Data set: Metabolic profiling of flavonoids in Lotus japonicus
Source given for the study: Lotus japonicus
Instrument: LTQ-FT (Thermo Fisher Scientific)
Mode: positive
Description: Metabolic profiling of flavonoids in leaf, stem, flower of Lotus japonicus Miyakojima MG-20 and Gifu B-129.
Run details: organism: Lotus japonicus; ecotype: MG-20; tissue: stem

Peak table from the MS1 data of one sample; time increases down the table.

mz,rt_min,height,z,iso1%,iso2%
482.979,52.93,1.0e5,-,-,-
609.268,53.05,2.8e5,-,-,-
308.003,53.05,1.0e5,-,-,-
478.988,53.24,1.5e5,-,-,-
810.389,53.26,2.8e5,-,-,-
610.276,53.26,1.7e5,1,26,-
816.967,53.26,1.1e5,-,-,-
609.268,53.68,1.7e5,-,-,-
478.987,53.71,1.7e5,-,-,-
482.981,53.71,1.1e5,-,-,-
810.388,53.73,2.5e5,-,-,-
310.000,53.73,1.0e5,-,-,-
482.969,53.80,1.1e5,-,-,-
609.265,53.84,4.2e5,-,-,-
551.341,53.90,1.1e5,-,-,-
609.263,53.91,2.8e5,-,-,-
480.986,53.96,1.9e5,-,-,-
478.977,53.98,1.2e5,-,-,-
609.267,54.01,3.6e5,-,-,-
478.985,54.01,1.3e5,-,-,-
551.351,54.07,2.0e5,-,-,-
582.305,54.07,1.5e5,-,-,-
1123.672,54.07,1.1e5,1,62,-
810.391,54.09,2.7e5,-,-,-
609.264,54.10,1.7e5,-,-,-
235.180,54.15,1.1e5,-,-,-
609.270,54.18,1.7e5,1,7,-
478.986,54.26,2.1e5,-,-,-
307.999,54.26,1.6e5,-,-,-
552.351,54.38,1.4e5,-,-,-
609.266,54.40,2.4e5,1,38,-
1124.647,54.48,1.1e5,-,-,-
609.267,54.51,1.3e5,-,-,-
308.002,54.57,9.4e4,-,-,-
610.285,54.60,2.0e5,-,-,-
310.000,54.60,1.4e5,-,-,-
609.265,54.70,4.1e5,1,43,-
478.982,54.71,2.3e5,-,-,-
810.396,54.79,1.3e5,-,-,-
235.180,54.79,1.0e5,-,-,-
482.979,54.90,1.8e5,-,-,-
551.336,54.93,1.8e5,-,-,-
609.260,55.20,2.1e5,-,-,-
307.999,55.28,1.0e5,-,-,-
609.281,55.40,5.9e5,-,-,-
816.957,55.40,9.7e4,-,-,-
816.984,55.42,1.8e5,-,-,-
1123.680,55.42,1.6e5,-,-,-
610.284,55.49,2.8e5,-,-,-
818.981,55.49,1.3e5,-,-,-
308.001,55.54,8.9e4,-,-,-
609.270,55.64,1.4e5,-,-,-
480.982,55.70,3.2e5,-,-,-
478.982,55.70,2.3e5,-,-,-
609.270,55.75,6.9e5,-,-,-
480.986,55.75,3.2e5,-,-,-
818.959,55.75,1.0e5,-,-,-
478.975,55.78,1.2e5,-,-,-
480.983,55.79,1.5e5,-,-,-
609.270,55.90,2.9e5,-,-,-
609.264,56.32,2.0e5,-,-,-
1124.678,56.34,9.6e4,-,-,-
309.998,56.36,1.2e5,-,-,-
478.987,56.36,1.1e5,-,-,-
810.414,56.39,4.2e5,-,-,-
480.981,56.39,2.9e5,-,-,-
1101.694,56.44,5.8e5,1,66,24
609.271,56.64,2.1e5,-,-,-
480.986,56.67,1.6e5,-,-,-
814.987,56.69,1.3e5,1,34,-
609.271,56.70,3.0e5,-,-,-
1118.719,56.72,2.2e5,1,66,27
480.987,56.89,2.0e5,-,-,-
609.268,56.92,2.5e5,-,-,-
480.981,56.95,2.7e5,-,-,-
